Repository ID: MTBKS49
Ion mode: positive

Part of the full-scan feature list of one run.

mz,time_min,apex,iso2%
386.841,0.10,5.1e1,-
382.840,0.13,5.8e1,-
116.957,0.13,5.2e1,-
341.818,0.13,4.6e1,-
383.844,0.14,6.1e1,-
182.968,0.25,9.0e1,-
385.845,0.25,4.6e1,-
382.846,0.25,6.5e1,-
182.966,0.29,1.0e2,-
116.954,0.29,6.0e1,-
125.965,0.30,5.8e1,-
138.978,0.34,5.2e1,-
384.843,0.37,5.5e1,-
182.966,0.42,1.0e2,-
386.841,0.42,4.5e1,-
383.843,0.44,4.6e1,-
103.963,0.48,4.5e1,-
182.968,0.50,1.2e2,-
185.989,0.54,5.2e1,-
384.840,0.54,4.8e1,-
297.085,0.55,8.3e1,-
116.956,0.56,5.9e1,-
182.964,0.57,9.7e1,-
138.976,0.57,4.8e1,-
186.955,0.60,7.5e1,-
281.054,0.60,5.9e1,-
382.842,0.61,6.2e1,-
380.843,0.62,5.5e1,-
384.841,0.64,4.5e1,-
186.980,0.65,2.4e2,-
149.939,0.65,5.3e1,-
242.000,0.70,1.6e2,-
255.942,0.70,5.9e1,-
302.895,0.70,4.6e1,-
129.035,0.71,1.9e2,-
385.923,0.71,1.8e2,-
243.016,0.71,1.7e2,-
656.858,0.71,1.7e2,-
386.923,0.71,1.3e2,-
413.875,0.71,1.2e2,-
244.009,0.71,8.9e1,-
410.923,0.71,8.9e1,-
267.928,0.71,7.9e1,-
525.905,0.71,7.8e1,-
412.924,0.71,7.5e1,-
800.817,0.71,6.8e1,-
100.027,0.71,6.3e1,-
770.829,0.71,5.9e1,-
602.863,0.71,5.7e1,-
527.894,0.71,5.0e1,-
110.767,0.72,2.2e2,-
202.972,0.72,2.2e2,-
201.975,0.72,1.9e2,-
214.918,0.72,1.7e2,-
270.946,0.72,1.6e2,-
426.900,0.72,1.6e2,-
654.862,0.72,1.6e2,-
498.905,0.72,1.4e2,-
512.888,0.72,1.3e2,-
269.949,0.72,1.3e2,-
110.981,0.72,1.3e2,-
582.892,0.72,1.2e2,-
540.882,0.72,1.2e2,-
496.909,0.72,1.2e2,-
628.869,0.72,1.1e2,-
610.885,0.72,1.1e2,-
626.867,0.72,1.1e2,-
110.465,0.72,1.1e2,-
671.850,0.72,1.0e2,-
585.891,0.72,1.0e2,-
468.899,0.72,1.0e2,-
627.865,0.72,9.6e1,-
149.952,0.72,9.5e1,-
611.884,0.72,8.8e1,-
110.551,0.72,8.4e1,-
130.022,0.72,8.1e1,-
613.889,0.72,8.0e1,-
152.040,0.72,7.9e1,-
499.905,0.72,7.6e1,-
541.885,0.72,7.2e1,-
604.864,0.72,7.2e1,-
497.912,0.72,7.0e1,-
466.877,0.72,6.8e1,-
222.907,0.72,6.2e1,-
814.810,0.72,6.1e1,-
469.905,0.72,5.9e1,-
759.828,0.72,5.7e1,-
271.945,0.72,5.1e1,-
297.942,0.72,5.0e1,-
113.015,0.72,4.9e1,-
760.814,0.72,4.8e1,-
298.944,0.72,4.6e1,-
914.787,0.72,4.6e1,-
844.797,0.72,4.6e1,-
116.989,0.72,4.5e1,-
114.990,0.73,2.3e2,-
442.877,0.73,1.6e2,38
584.893,0.73,1.4e2,-
670.843,0.73,1.3e2,-
514.889,0.73,1.3e2,-
263.935,0.73,1.2e2,-
170.068,0.73,1.1e2,-
583.891,0.73,1.0e2,-
265.930,0.73,9.6e1,-
557.873,0.73,9.3e1,-
672.843,0.73,9.2e1,-
428.901,0.73,8.6e1,-
513.889,0.73,8.5e1,-
526.904,0.73,8.0e1,-
614.883,0.73,8.0e1,-
756.842,0.73,7.1e1,-
645.853,0.73,7.0e1,-
886.807,0.73,6.4e1,-
411.925,0.73,6.2e1,-
153.035,0.73,6.1e1,-
712.844,0.73,6.1e1,-
900.801,0.73,6.1e1,-
216.952,0.73,6.0e1,-
616.852,0.73,5.2e1,-
115.994,0.73,4.8e1,-
556.868,0.74,1.6e2,-
402.912,0.74,1.1e2,-
416.885,0.74,1.0e2,-
239.968,0.74,8.2e1,-
530.867,0.74,6.3e1,-
418.884,0.74,4.6e1,-
132.134,0.74,1.2e2,-
328.899,0.74,1.0e2,-
146.167,0.75,8.9e1,-
124.924,0.79,1.9e2,-
532.718,0.79,1.6e2,-
460.773,0.80,1.8e2,-
251.033,0.80,2.3e2,-
382.861,0.81,2.3e2,-
213.078,0.81,2.2e2,-
383.848,0.82,9.4e1,-
167.023,0.83,2.1e2,-
104.633,0.84,2.1e2,-
104.977,0.84,2.0e2,-
323.940,0.84,1.7e2,-
187.033,0.84,1.5e2,-
382.083,0.84,1.3e2,-
322.975,0.84,9.3e1,-
270.202,0.85,1.3e2,-
254.973,0.85,1.1e2,-
353.927,0.85,9.7e1,-
331.099,0.85,6.9e1,-
170.094,0.85,6.6e1,-
214.059,0.85,1.8e2,-
120.068,0.85,1.5e2,-
156.079,0.85,1.5e2,-
466.987,0.85,1.3e2,-
176.116,0.85,1.0e2,-
139.918,0.85,9.5e1,-
680.945,0.85,9.4e1,-
203.055,0.85,6.6e1,-
426.862,0.85,6.5e1,-
240.870,0.85,6.4e1,-
543.132,0.85,5.9e1,-
602.923,0.85,5.7e1,-
102.055,0.86,2.1e2,-
130.386,0.86,1.9e2,-
174.896,0.86,1.1e2,-
388.905,0.86,1.1e2,-
104.067,0.86,7.4e1,-
524.844,0.86,7.3e1,-
131.057,0.87,2.2e2,-
130.326,0.87,1.8e2,-
116.035,0.87,9.8e1,-
101.072,0.87,8.3e1,-
342.107,0.87,5.3e1,-
642.977,0.88,1.2e2,-
399.147,0.88,8.5e1,-
298.991,0.88,4.8e1,-
139.060,0.89,1.6e2,-
293.148,0.89,7.6e1,-
605.026,0.89,7.5e1,-
106.052,0.90,5.0e1,-
286.143,0.90,4.7e1,-
134.049,0.91,2.3e2,-
365.105,0.91,1.7e2,-
258.111,0.91,1.6e2,-
497.992,0.91,1.3e2,-
265.017,0.91,1.1e2,-
501.954,0.91,1.0e2,-
149.070,0.91,9.0e1,-
990.985,0.91,2.2e2,-
117.072,0.91,2.1e2,-
608.073,0.91,1.9e2,-
1120.179,0.91,1.4e2,-
462.185,0.91,1.2e2,-
477.163,0.91,9.3e1,-
247.046,0.91,8.5e1,-
923.015,0.91,8.0e1,-
246.063,0.91,6.3e1,-
1198.204,0.91,6.2e1,-
1106.170,0.91,5.7e1,-
491.164,0.92,1.7e2,-
458.189,0.92,1.5e2,-
623.079,0.92,1.1e2,-
